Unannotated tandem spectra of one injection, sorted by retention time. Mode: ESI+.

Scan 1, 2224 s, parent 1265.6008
m/z 91.8989/27  103.1306/24  106.9359/27  175.7974/29  232.0632/28  235.9314/25  291.0247/31  397.0454/28  491.4735/33  496.4142/23  496.4616/23  504.8867/32  643.2927/609  644.2964/999  645.2996/595  673.4098/36  822.4418/25  868.1052/36  870.2756/27  1017.7086/31  1193.1357/37  1234.4863/28

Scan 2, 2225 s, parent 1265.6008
m/z 643.3947/598  644.3993/999  645.3823/614

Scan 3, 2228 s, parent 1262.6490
m/z 642.0571/33  774.6248/406  776.0215/164  803.5563/72  808.7235/125  831.4237/304  951.3446/908  951.9466/595  952.8889/999  1012.6342/37  1148.6835/68  1156.6738/152  1178.1252/197  1204.1428/112  1217.9962/70  1224.7638/89  1243.9703/58  1245.2296/98

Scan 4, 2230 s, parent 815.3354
m/z 90.0503/41  110.1454/43  114.1231/34  116.9680/154  125.0796/40  176.9924/65  184.0736/999  185.0775/76  195.0035/67  195.0363/716  207.9987/56  216.9559/34  275.6977/36  311.2590/335  369.3805/43  385.2721/111  407.2578/78  413.2077/269  425.2671/94  431.2172/784  487.2209/216  505.2333/865  579.2672/75  641.9902/37  659.0869/43  691.2614/39  728.3040/44  797.4822/72

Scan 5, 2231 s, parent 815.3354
m/z 183.9716/82  194.9433/999  208.1086/20  413.3390/31  425.3631/17  431.2399/169  487.3651/66  505.2841/257  621.6240/32  630.6487/43  634.4992/13  643.4304/27  645.5533/27  717.6406/14  727.5423/14  755.7667/21  756.6871/12  796.7140/48  797.5731/349  798.4300/22

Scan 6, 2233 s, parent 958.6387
m/z 90.0956/16  107.9125/16  151.9587/18  155.9154/15  159.0814/25  213.1644/29  215.1437/91  223.0523/156  226.8735/17  243.1739/27  271.2061/134  279.1147/204  297.1270/28  330.1477/15  335.1776/167  338.3422/82  347.2583/15  377.0958/22  433.1559/70  453.1233/252  509.1853/999  565.2484/220  621.3106/971  623.3741/19  667.0097/17  667.5132/15  672.4419/17  908.9240/17

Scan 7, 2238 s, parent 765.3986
m/z 184.1074/170  456.0635/58  468.1169/63  497.5554/77  499.4829/174  559.3497/118  580.4300/93  593.5824/67  621.3945/215  622.5120/102  623.5382/97  624.6434/180  643.4905/309  644.3964/115  645.4729/331  667.6121/894  681.4041/70  683.4506/999  684.4696/308  693.4217/81  705.4430/260  706.5743/142  707.8876/96  733.9149/65  747.0118/187  747.7628/526  748.5199/102  756.3401/58

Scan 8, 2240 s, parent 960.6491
m/z 340.3781/19  565.2949/10  566.2996/21  567.3247/20  621.3992/385  622.3957/999  623.3688/842

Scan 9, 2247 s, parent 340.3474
m/z 97.1343/17  111.0978/14  112.0380/15  123.0941/15  128.0296/15  138.1524/18  143.1438/15  164.1682/16  171.1430/16  178.1348/15  185.0761/19  192.1047/18  199.2053/17  200.1681/15  206.2576/14  213.2503/33  227.1517/24  241.2609/20  242.2474/31  255.2056/36  256.3239/25  269.2659/17  270.2506/36  284.3445/27  304.3356/111  305.3166/471  322.3271/215  323.3239/999

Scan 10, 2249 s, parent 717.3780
m/z 184.0049/576  194.9868/108  217.1351/386  380.2511/113  461.3179/125  464.3801/102  482.3318/140  484.8262/104  504.4076/93  522.5311/116  581.4269/133  619.7043/369  632.2064/168  636.7394/114  644.3187/139  654.6689/139  657.5978/282  658.9163/161  659.5685/225  660.3846/112  661.1616/109  662.2370/182  669.4103/131  673.8193/140  674.8245/108  685.6250/92  699.5206/999  700.5967/440

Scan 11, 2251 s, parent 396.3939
m/z 129.0103/12  141.0703/27  143.0860/40  147.0211/30  159.0808/141  169.0049/11  175.0159/62  183.0210/21  195.0574/34  205.0417/57  211.0529/25  223.0523/999  239.0473/45  241.0631/279  284.3322/12  303.0189/28  317.0939/14  396.3947/18

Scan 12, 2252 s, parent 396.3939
m/z 111.1360/20  137.1268/27  159.1028/33  175.0250/27  182.9897/17  205.0548/27  211.1674/28  221.1980/25  222.9991/999  223.7820/21  238.1619/14  239.1173/47  241.0237/202  284.2700/137  288.3370/37  311.1836/14  312.1784/17  324.3162/16  335.2799/22  336.2874/48  340.2878/20  350.3987/53  352.1637/16  354.3298/24  361.2937/23  376.2166/24  378.4080/396  379.3799/137

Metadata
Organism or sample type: Homo sapiens
Mass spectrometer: LTQ Orbitrap Velos
Sample: material: Calu-3 2B4 cells; time: 24 hours; treatment: MERS-CoV delta35 mutant infection; method: lipidomics, positive mode
Dataset: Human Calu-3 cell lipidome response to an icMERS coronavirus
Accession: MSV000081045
